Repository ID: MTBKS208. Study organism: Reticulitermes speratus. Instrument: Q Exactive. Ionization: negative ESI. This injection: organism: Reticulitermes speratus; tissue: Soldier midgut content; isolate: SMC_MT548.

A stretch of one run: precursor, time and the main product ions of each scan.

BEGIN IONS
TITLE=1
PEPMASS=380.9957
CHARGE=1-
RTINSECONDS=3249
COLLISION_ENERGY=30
230.9851 100
146.9374 55
130.9906 54
103.9188 69
99.9241 47
99.0480 50
END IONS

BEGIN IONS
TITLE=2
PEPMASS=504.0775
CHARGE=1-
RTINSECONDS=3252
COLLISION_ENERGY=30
491.7666 18
448.0849 61
430.0763 100
413.0702 22
388.0288 39
345.9833 52
312.9841 22
292.1535 20
261.8903 42
199.1543 16
190.9269 21
146.9370 55
102.9473 28
66.0408 15
END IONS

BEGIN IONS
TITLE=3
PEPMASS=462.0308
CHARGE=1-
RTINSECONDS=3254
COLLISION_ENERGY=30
406.0399 24
388.0304 100
369.0108 16
345.9842 26
303.9383 44
261.8901 43
170.8700 19
93.8716 13
END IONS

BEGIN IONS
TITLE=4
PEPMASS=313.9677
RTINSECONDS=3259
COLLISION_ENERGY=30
289.9966 54
279.0651 46
267.0481 71
244.9328 76
61.9869 100
END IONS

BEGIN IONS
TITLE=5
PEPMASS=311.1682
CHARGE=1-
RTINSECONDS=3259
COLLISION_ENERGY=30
311.1676 100
281.8672 7
209.1692 7
183.0100 7
51.0699 5
END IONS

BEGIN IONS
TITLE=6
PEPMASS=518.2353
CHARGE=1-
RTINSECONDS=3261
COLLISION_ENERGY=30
518.2330 34
429.2479 46
416.2341 34
415.2318 100
397.7838 27
387.0768 23
385.2582 44
239.0605 23
136.9810 18
82.0746 17
53.9338 18
END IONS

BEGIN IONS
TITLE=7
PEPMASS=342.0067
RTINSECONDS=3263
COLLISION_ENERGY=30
314.0564 29
313.0528 100
299.9576 17
296.0443 23
295.0426 80
281.9513 11
267.0470 53
251.0535 52
239.0521 17
223.0579 22
208.8389 11
207.0629 23
190.9271 30
183.9116 48
181.8967 23
180.8974 13
174.9552 11
166.9077 9
146.9369 89
138.9054 24
136.9079 15
103.9186 19
102.9473 47
69.9056 9
END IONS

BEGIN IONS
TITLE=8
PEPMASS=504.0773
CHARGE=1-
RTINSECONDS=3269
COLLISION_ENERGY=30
499.6724 18
450.3378 16
448.0845 45
431.0776 21
430.0771 100
388.0310 31
345.9809 23
314.2952 17
261.8914 25
190.9276 25
146.9365 57
102.9473 17
END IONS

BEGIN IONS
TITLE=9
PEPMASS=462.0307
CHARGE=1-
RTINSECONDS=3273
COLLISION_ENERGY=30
406.0408 45
389.0311 18
388.0302 100
370.0179 25
369.0111 18
345.9832 41
303.9357 31
261.8899 30
99.9241 16
63.9707 15
63.9100 12
51.0148 14
50.9106 13
END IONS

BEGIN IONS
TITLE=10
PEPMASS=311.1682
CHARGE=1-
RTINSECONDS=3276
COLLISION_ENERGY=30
311.1683 100
183.0109 11
140.1725 5
115.9190 9
94.0175 6
53.9559 5
END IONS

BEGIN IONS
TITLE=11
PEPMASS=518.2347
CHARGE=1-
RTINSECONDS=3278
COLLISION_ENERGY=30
518.2347 28
473.2349 35
429.2472 65
416.2331 22
415.2342 100
385.2572 68
322.0450 17
164.0869 13
139.0837 17
61.9542 15
END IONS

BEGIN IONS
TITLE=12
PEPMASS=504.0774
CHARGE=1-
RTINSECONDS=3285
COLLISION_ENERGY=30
476.0878 21
448.0858 60
431.0774 24
430.0763 100
388.0295 42
345.9832 45
326.9663 27
303.9365 22
261.8911 49
203.8958 16
146.9372 73
103.9192 14
102.9470 34
53.9791 17
END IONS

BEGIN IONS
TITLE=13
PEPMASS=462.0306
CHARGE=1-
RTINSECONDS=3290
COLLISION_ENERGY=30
406.0406 50
388.0298 100
345.9836 32
303.9361 41
291.3113 17
261.8903 39
227.8842 14
125.1460 15
89.1213 14
54.0691 12
END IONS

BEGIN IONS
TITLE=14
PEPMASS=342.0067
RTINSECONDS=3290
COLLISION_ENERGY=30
314.0553 23
313.0525 100
312.3442 10
296.0446 29
295.0436 71
267.0493 44
252.0555 15
251.0516 57
239.0532 12
228.1032 9
225.9598 13
225.0005 10
223.0579 38
208.8395 9
207.0619 21
195.8486 10
192.9250 12
190.9266 25
183.9122 47
181.8959 26
166.9088 12
166.8713 10
146.9371 75
138.9055 11
136.9083 23
103.9184 17
102.9472 42
92.9184 14
END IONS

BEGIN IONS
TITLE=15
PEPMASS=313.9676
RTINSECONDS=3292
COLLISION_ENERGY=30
267.0484 100
185.1899 48
91.5775 81
91.5724 67
85.1962 44
73.7663 45
61.9868 62
57.4770 46
54.8588 40
53.8832 41
END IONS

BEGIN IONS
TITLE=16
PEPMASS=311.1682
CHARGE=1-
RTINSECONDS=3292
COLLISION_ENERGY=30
311.1674 100
261.2440 6
183.0108 7
67.9661 5
END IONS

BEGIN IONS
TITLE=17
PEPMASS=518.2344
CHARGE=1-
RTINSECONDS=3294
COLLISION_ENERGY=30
518.2314 47
473.2350 46
429.2467 75
416.2343 30
415.2316 100
385.2576 54
360.1992 24
316.1847 25
314.1606 26
267.9533 24
172.7978 26
103.9186 27
88.0850 23
87.0326 23
51.8962 16
END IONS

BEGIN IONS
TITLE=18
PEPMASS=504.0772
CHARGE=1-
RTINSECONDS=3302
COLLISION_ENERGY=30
448.0870 47
431.0750 16
430.0762 100
412.0655 18
388.0281 40
353.0174 20
345.9825 40
303.9360 20
261.8896 15
190.9274 25
160.8874 15
146.9368 48
102.9470 26
83.9762 14
76.0605 12
END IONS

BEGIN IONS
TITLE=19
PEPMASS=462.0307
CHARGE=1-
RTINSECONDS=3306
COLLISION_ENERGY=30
406.0409 44
388.0302 100
370.0195 22
345.9836 52
303.9369 54
261.8898 59
146.9374 22
109.1342 15
56.9837 12
END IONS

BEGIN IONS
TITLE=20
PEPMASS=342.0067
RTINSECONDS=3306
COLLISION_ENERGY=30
314.0558 32
313.0538 100
296.0435 28
295.0440 88
268.0506 21
267.0483 36
252.0550 17
251.0530 55
225.9604 21
223.0577 39
208.8398 16
207.0628 19
190.9271 28
183.9118 76
181.8965 21
166.9090 18
161.1220 11
146.9371 89
136.9078 15
103.9185 20
102.9472 61
END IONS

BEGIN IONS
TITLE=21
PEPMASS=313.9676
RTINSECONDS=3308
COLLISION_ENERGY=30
267.0461 100
244.9336 87
226.9228 95
204.9728 64
135.0866 61
112.0004 71
65.0183 53
61.9870 74
END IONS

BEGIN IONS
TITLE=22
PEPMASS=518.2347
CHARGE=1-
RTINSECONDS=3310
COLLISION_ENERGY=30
518.2345 37
473.2332 51
429.2460 47
416.2338 40
415.2320 100
385.2550 47
305.8511 21
242.2296 23
128.9391 21
123.0102 21
END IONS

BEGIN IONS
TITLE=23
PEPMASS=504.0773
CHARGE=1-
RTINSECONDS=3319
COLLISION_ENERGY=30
448.0840 55
430.0755 100
388.0287 43
369.0099 23
345.9843 54
334.2648 19
312.9868 24
303.9345 30
295.7886 22
267.8838 17
261.8907 35
167.8191 17
146.9370 67
146.0120 19
128.0343 17
102.9469 42
74.0378 15
END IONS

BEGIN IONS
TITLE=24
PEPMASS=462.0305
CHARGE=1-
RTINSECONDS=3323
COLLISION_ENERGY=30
406.0406 36
388.0299 100
345.9826 42
323.8181 14
303.9371 40
261.8904 26
239.1594 14
117.1511 13
103.0634 15
END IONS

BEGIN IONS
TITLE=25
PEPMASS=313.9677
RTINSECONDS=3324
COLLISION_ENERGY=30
267.0498 100
244.9336 83
216.2216 59
210.0865 57
174.9273 53
124.0760 61
81.8789 62
71.0597 47
61.9867 88
END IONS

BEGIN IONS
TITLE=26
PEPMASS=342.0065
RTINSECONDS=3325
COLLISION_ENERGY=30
324.0712 11
315.0521 16
314.0556 36
314.0176 13
313.0533 100
296.0436 20
295.0435 78
285.1803 10
267.0478 43
252.0557 14
251.0531 42
239.0520 26
225.9590 16
223.0580 37
207.0612 27
192.9238 10
190.9269 36
183.9118 60
182.8959 11
181.8974 21
181.0104 10
166.9084 17
146.9370 92
136.9085 11
103.9186 24
102.9469 50
92.9180 12
64.0206 10
END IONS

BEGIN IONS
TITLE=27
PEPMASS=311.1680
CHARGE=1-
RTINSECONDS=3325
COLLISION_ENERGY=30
311.1676 100
204.9882 6
183.0115 7
61.9063 4
END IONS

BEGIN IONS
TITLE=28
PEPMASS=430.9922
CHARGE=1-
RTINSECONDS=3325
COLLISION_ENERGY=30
230.9842 99
214.1291 98
196.1665 85
149.0075 100
97.0719 84
63.9147 71
END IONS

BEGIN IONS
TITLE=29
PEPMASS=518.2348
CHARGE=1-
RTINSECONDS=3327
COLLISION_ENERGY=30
518.2320 32
473.2379 41
449.0766 18
430.2491 34
429.3015 16
429.2499 89
416.2351 49
415.2329 100
394.1732 18
385.2582 33
367.4103 16
364.1414 15
246.9755 15
194.1316 15
168.1537 16
103.9181 20
66.9470 12
END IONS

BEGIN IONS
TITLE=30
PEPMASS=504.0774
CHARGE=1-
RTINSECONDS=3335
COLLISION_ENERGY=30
448.0868 58
431.0773 36
430.0748 100
388.0342 42
369.0123 29
353.0152 31
345.9823 62
312.9846 28
261.8890 24
146.9368 86
102.9472 26
END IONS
